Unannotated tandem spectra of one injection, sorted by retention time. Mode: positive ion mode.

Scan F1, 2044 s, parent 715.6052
1) (157.0653) 3
2) (441.3139) 5
3) (552.4924) 8
4) (552.5067) 4
5) (715.6093) 100

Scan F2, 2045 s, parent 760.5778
1) (89.0641) 7
2) (133.0853) 9
3) (282.0623) 4
4) (283.0242) 3
5) (285.2889) 3
6) (329.3037) 7
7) (547.3513) 10
8) (743.5109) 7
9) (743.5640) 9
10) (760.5807) 100

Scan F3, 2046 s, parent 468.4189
1) (69.0736) 4
2) (79.0603) 5
3) (81.0719) 6
4) (89.0616) 3
5) (95.0851) 18
6) (230.2432) 4
7) (230.2528) 6
8) (426.4194) 10
9) (468.4257) 100

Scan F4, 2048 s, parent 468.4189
1) (69.0726) 10
2) (81.0669) 2
3) (95.0852) 5
4) (119.0887) 5
5) (133.0865) 16
6) (230.2430) 7
7) (230.2568) 11
8) (426.4307) 10
9) (468.4119) 100

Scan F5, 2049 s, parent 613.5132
1) (115.0856) 21
2) (222.0786) 20
3) (268.9847) 33
4) (281.0451) 44
5) (283.2747) 11
6) (352.3060) 25
7) (355.0775) 100
8) (357.0756) 13
9) (358.0723) 25
10) (358.0870) 38

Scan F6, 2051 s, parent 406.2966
1) (266.1751) 2
2) (360.2773) 7
3) (360.3214) 100
4) (360.3438) 4
5) (406.2981) 15

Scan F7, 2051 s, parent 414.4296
1) (60.0497) 2
2) (71.0852) 9
3) (80.9451) 2
4) (302.1357) 7
5) (352.3990) 8
6) (366.3936) 16
7) (366.4139) 4
8) (396.4105) 100
9) (396.4282) 44
10) (414.4260) 52

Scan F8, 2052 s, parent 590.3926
1) (57.0767) 2
2) (74.0983) 3
3) (80.9501) 5
4) (115.0335) 4
5) (144.1184) 7
6) (189.0781) 11
7) (203.0931) 14
8) (313.2664) 14
9) (313.2911) 6
10) (331.2896) 7
11) (427.2891) 13
12) (427.3114) 84
13) (441.2962) 17
14) (441.3208) 100
15) (447.2644) 13
16) (573.3727) 15
17) (590.3937) 15

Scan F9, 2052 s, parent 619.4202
1) (428.2969) 18
2) (456.3181) 6
3) (619.4113) 100

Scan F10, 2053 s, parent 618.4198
1) (157.0803) 15
2) (185.0795) 16
3) (427.3137) 73
4) (455.3445) 100

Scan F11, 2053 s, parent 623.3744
1) (477.3374) 8
2) (623.3699) 100

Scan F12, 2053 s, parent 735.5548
1) (129.0651) 6
2) (181.0867) 2
3) (717.5399) 51
4) (735.5653) 100

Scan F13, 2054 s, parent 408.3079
1) (81.0209) 35
2) (94.0299) 18
3) (130.0837) 3
4) (149.0179) 29
5) (150.0893) 26
6) (178.1165) 6
7) (192.1352) 7
8) (195.1221) 30
9) (206.1485) 3
10) (221.1717) 43
11) (250.1797) 100
12) (251.0473) 15
13) (266.1671) 12
14) (266.1801) 12
15) (279.0970) 16
16) (362.3065) 18

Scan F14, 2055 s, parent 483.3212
1) (69.0452) 8
2) (483.3226) 100

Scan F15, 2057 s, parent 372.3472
1) (73.0478) 37
2) (101.0621) 10
3) (207.9996) 15
4) (250.9556) 21
5) (250.9740) 12
6) (251.9541) 25
7) (251.9708) 33
8) (266.9900) 28
9) (267.0015) 17
10) (267.9988) 100
11) (268.0183) 13
12) (269.9927) 13
13) (282.0461) 48
14) (311.2865) 14
15) (355.1028) 10
16) (355.1145) 20
17) (356.0566) 10
18) (356.0735) 20

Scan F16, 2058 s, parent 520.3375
1) (149.0424) 12
2) (265.0185) 16
3) (266.0246) 65
4) (282.0471) 100
5) (353.1877) 56

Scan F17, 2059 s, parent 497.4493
1) (57.0705) 3
2) (71.0846) 3
3) (89.0597) 17
4) (133.0860) 30
5) (177.1110) 12
6) (177.1213) 4
7) (284.1708) 5
8) (286.2897) 15
9) (330.2870) 6
10) (465.3449) 20
11) (480.4028) 100

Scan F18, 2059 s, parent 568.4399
1) (57.0724) 11
2) (255.2369) 16
3) (284.2914) 100
4) (311.3061) 26

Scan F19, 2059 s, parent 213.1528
1) (70.0650) 4
2) (77.0426) 6
3) (84.9629) 2
4) (140.0484) 18
5) (141.0606) 4
6) (167.0650) 6
7) (168.0643) 11
8) (169.0736) 33
9) (184.0845) 7
10) (185.1132) 9
11) (194.0781) 9
12) (195.0871) 38
13) (196.0879) 100
14) (197.0808) 12
15) (197.0967) 46
16) (210.1003) 2
17) (211.1013) 78

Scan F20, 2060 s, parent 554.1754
1) (73.0484) 8
2) (207.0341) 29
3) (223.0609) 29
4) (250.9813) 5
5) (265.0245) 21
6) (266.9922) 30
7) (267.0066) 24
8) (281.0530) 50
9) (355.0671) 100
10) (371.1014) 60

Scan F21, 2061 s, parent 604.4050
1) (57.0722) 2
2) (111.0424) 13
3) (185.0788) 12
4) (196.8508) 5
5) (203.0941) 7
6) (236.2391) 5
7) (269.2440) 17
8) (313.2723) 28
9) (331.1412) 14
10) (425.3314) 4
11) (441.3137) 100
12) (441.3304) 95

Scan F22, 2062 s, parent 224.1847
1) (73.0494) 3
2) (77.0382) 9
3) (80.9495) 6
4) (96.9372) 20
5) (99.0435) 7
6) (176.9805) 18
7) (192.0003) 31
8) (208.0331) 100

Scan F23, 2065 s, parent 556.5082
1) (57.0761) 1
2) (80.9533) 1
3) (88.0804) 1
4) (282.2612) 12
5) (283.2498) 8
6) (283.2717) 6
7) (300.2639) 5
8) (300.2755) 4
9) (311.2977) 3
10) (357.0639) 3
11) (556.5103) 100

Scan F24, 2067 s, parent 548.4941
1) (119.0889) 4
2) (193.0038) 2
3) (193.0195) 7
4) (306.1440) 16
5) (548.4999) 100

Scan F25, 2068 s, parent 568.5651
1) (284.2926) 32
2) (302.2891) 11
3) (312.3263) 100

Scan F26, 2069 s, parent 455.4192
1) (72.0845) 100

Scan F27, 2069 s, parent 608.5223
1) (138.9074) 5
2) (209.1113) 17
3) (209.1199) 6
4) (215.1211) 17
5) (237.0976) 35
6) (283.2747) 19
7) (563.4669) 100
8) (608.5249) 19

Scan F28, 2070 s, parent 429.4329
1) (69.0726) 2
2) (83.0864) 3
3) (97.1034) 2
4) (123.1155) 2
5) (135.1160) 2
6) (142.1210) 2
7) (149.1314) 2
8) (163.1422) 2
9) (191.1814) 2
10) (207.2188) 2
11) (240.2294) 2
12) (303.3035) 11
13) (321.3035) 8
14) (321.3217) 12
15) (337.2710) 3
16) (338.3046) 2
17) (338.3415) 100
18) (384.3490) 2

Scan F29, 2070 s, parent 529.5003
1) (283.2588) 67
2) (283.2796) 15
3) (284.2664) 74
4) (311.2891) 7
5) (312.2871) 5
6) (397.2718) 23
7) (529.4970) 100

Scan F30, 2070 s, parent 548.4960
1) (193.0112) 10
2) (194.0148) 2
3) (305.1446) 9
4) (306.1364) 16
5) (548.4973) 100

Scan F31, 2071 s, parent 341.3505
1) (57.0729) 14
2) (69.0715) 3
3) (77.0444) 3
4) (91.0534) 10
5) (95.0845) 11
6) (151.0495) 4
7) (152.0581) 100
8) (153.0699) 13
9) (165.0713) 28
10) (166.0723) 5
11) (181.0658) 29
12) (182.0632) 20
13) (182.0823) 10
14) (227.0783) 22
15) (229.0390) 68
16) (265.0483) 6

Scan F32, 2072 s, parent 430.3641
1) (55.0570) 1
2) (72.0874) 1
3) (83.0863) 3
4) (97.1062) 2
5) (114.0944) 2
6) (142.1239) 3
7) (143.1245) 2
8) (149.1330) 2
9) (156.1416) 1
10) (220.2134) 3
11) (269.2708) 2
12) (303.3020) 1
13) (304.3062) 11
14) (321.3116) 3
15) (322.3140) 18
16) (338.3428) 13
17) (339.3444) 100
18) (385.3548) 3

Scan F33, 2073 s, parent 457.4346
1) (74.0984) 72
2) (228.2059) 13
3) (338.3391) 100
4) (338.3616) 46

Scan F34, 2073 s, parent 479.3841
1) (96.0481) 100
2) (149.1348) 14
3) (219.2029) 34
4) (338.3334) 10

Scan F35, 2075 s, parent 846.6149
1) (89.0640) 2
2) (221.0873) 8
3) (283.2628) 38
4) (295.0989) 5
5) (443.1406) 7
6) (846.6158) 100

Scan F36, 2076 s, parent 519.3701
1) (136.0646) 26
2) (172.0080) 5
3) (250.0633) 30
4) (281.0549) 47
5) (362.1934) 100
6) (396.2595) 90
7) (418.2435) 15
8) (418.2585) 42
9) (474.3124) 98

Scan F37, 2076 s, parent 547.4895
1) (107.0876) 1
2) (187.1503) 2
3) (193.0089) 2
4) (193.0181) 4
5) (305.1236) 3
6) (305.1403) 14
7) (305.1611) 3
8) (323.1367) 4
9) (529.4636) 22
10) (529.4962) 6
11) (547.4955) 100

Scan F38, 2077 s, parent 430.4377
1) (69.0716) 1
2) (83.0867) 1
3) (95.0857) 1
4) (97.1036) 1
5) (135.1172) 1
6) (150.1370) 1
7) (269.2664) 1
8) (303.3053) 2
9) (304.3080) 11
10) (321.3137) 4
11) (322.3196) 15
12) (338.3423) 18
13) (339.3450) 100
14) (385.3431) 2

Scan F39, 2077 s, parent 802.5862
1) (175.0969) 1
2) (177.1083) 1
3) (269.2438) 6
4) (269.2567) 3
5) (283.2618) 61
6) (283.8333) 1
7) (327.2805) 2
8) (415.3664) 2
9) (545.3491) 4
10) (785.5630) 4
11) (802.5812) 100

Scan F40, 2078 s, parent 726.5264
1) (119.0876) 26
2) (135.0804) 5
3) (453.3632) 7
4) (681.4633) 100
5) (726.5272) 71

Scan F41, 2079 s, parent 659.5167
1) (224.0783) 12
2) (336.1825) 5
3) (336.2104) 100
4) (485.2998) 13
5) (547.2814) 10
6) (659.5231) 39

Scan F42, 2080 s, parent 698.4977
1) (119.0861) 37
2) (129.0630) 1
3) (369.2388) 2
4) (413.3404) 2
5) (425.3294) 8
6) (425.3494) 3
7) (453.3579) 2
8) (547.3795) 4
9) (547.4069) 4
10) (551.4891) 10
11) (561.3961) 4
12) (681.4062) 1
13) (681.4669) 100
14) (698.4985) 11

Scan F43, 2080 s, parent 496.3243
1) (89.0605) 43
2) (193.1274) 16
3) (210.1179) 66
4) (212.2405) 67
5) (236.1732) 53
6) (311.3054) 40
7) (323.1832) 21
8) (479.3795) 100

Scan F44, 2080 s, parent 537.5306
1) (73.0507) 15
2) (147.0658) 44
3) (148.0665) 14
4) (207.0312) 25
5) (222.0846) 17
6) (249.9998) 9
7) (281.0332) 19
8) (281.0541) 78
9) (282.0533) 100
10) (282.2855) 29
11) (327.9667) 32
12) (342.0276) 35
13) (416.0257) 18
14) (416.0496) 65
15) (504.0786) 33
16) (504.0967) 7
17) (504.1198) 39
18) (520.1516) 40

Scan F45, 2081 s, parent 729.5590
1) (119.0913) 42
2) (283.2704) 21
3) (566.5402) 91
4) (683.4823) 100

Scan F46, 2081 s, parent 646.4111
1) (161.0925) 12
2) (269.1203) 65
3) (646.4034) 100

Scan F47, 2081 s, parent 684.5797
1) (73.0488) 11
2) (147.0680) 8
3) (207.0311) 5
4) (221.0820) 19
5) (221.0931) 10
6) (266.9952) 23
7) (281.0371) 7
8) (295.1065) 6
9) (324.9810) 10
10) (341.0195) 89
11) (342.0173) 7
12) (355.0754) 55
13) (400.9808) 16
14) (429.0915) 100
15) (474.9996) 8
16) (537.4782) 9
17) (651.1555) 8
18) (684.5773) 16

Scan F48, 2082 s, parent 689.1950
1) (343.0078) 8
2) (431.1007) 6
3) (432.0902) 9
4) (433.0750) 6
5) (689.1866) 100

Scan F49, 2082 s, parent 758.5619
1) (73.0500) 15
2) (149.0442) 5
3) (207.0308) 19
4) (221.0830) 13
5) (266.9831) 15
6) (269.2440) 62
7) (281.0486) 45
8) (281.0614) 22
9) (283.2536) 23
10) (299.0632) 31
11) (326.9597) 56
12) (341.0118) 82
13) (355.0786) 25
14) (415.0166) 27
15) (415.0388) 27
16) (429.0847) 18
17) (503.1030) 100
18) (741.5214) 61

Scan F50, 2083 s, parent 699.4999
1) (111.0380) 3
2) (119.0864) 58
3) (120.0876) 8
4) (413.3213) 3
5) (414.3230) 17
6) (552.5114) 20
7) (682.4564) 83
8) (682.4953) 100
9) (699.4925) 19

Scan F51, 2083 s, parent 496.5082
1) (112.0471) 10
2) (212.2399) 59
3) (230.2550) 3
4) (239.1581) 11
5) (283.1676) 46
6) (283.2774) 12
7) (311.3003) 16
8) (496.5075) 100

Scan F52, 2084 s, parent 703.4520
1) (701.2108) 2
2) (703.4543) 100

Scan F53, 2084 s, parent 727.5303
1) (111.0417) 2
2) (117.0681) 1
3) (119.0858) 28
4) (120.0900) 10
5) (120.1007) 1
6) (129.0540) 2
7) (133.0655) 1
8) (413.3248) 6
9) (414.3215) 8
10) (453.3509) 4
11) (485.2902) 3
12) (548.3562) 3
13) (548.4124) 3
14) (681.4684) 5
15) (682.4584) 29
16) (682.4890) 57
17) (727.5378) 100

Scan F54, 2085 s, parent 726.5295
1) (95.0880) 1
2) (103.0589) 1
3) (111.0431) 1
4) (119.0861) 27
5) (129.0628) 1
6) (129.0671) 1
7) (267.2655) 1
8) (413.3235) 5
9) (413.3427) 2
10) (453.3498) 2
11) (453.3667) 3
12) (547.3789) 6
13) (547.4056) 3
14) (561.3787) 2
15) (681.4380) 8
16) (681.4661) 61
17) (726.5294) 100

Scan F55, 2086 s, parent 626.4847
1) (89.0580) 4
2) (177.1176) 3
3) (283.2391) 3
4) (283.2632) 100
5) (609.4333) 6
6) (609.4657) 11
7) (609.5013) 4

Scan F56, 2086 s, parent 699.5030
1) (119.0883) 22
2) (120.0845) 4
3) (135.0836) 1
4) (654.4647) 5
5) (682.4741) 100
6) (699.5109) 16

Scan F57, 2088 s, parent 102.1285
1) (58.0672) 100
2) (59.0667) 3
3) (72.0820) 16
4) (74.0973) 17
5) (102.1268) 17

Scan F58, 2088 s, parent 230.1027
1) (70.0656) 7
2) (98.0634) 4
3) (124.0869) 18
4) (148.0852) 100

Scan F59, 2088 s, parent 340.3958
1) (70.0780) 2
2) (205.1232) 11
3) (294.1378) 6
4) (340.3964) 100

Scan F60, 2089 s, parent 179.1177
1) (65.0405) 7
2) (92.0540) 13
3) (96.8935) 16
4) (135.0146) 5
5) (135.0753) 16
6) (136.0229) 37
7) (163.0344) 6
8) (163.0470) 6
9) (179.1146) 100

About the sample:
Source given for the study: vinegar
MS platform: Agilent 5977B,  TripleTOF5600
Material: commercial vinegar
Dataset: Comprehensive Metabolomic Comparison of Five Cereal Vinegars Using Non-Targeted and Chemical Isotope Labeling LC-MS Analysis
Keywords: GC-MS, LC-MS
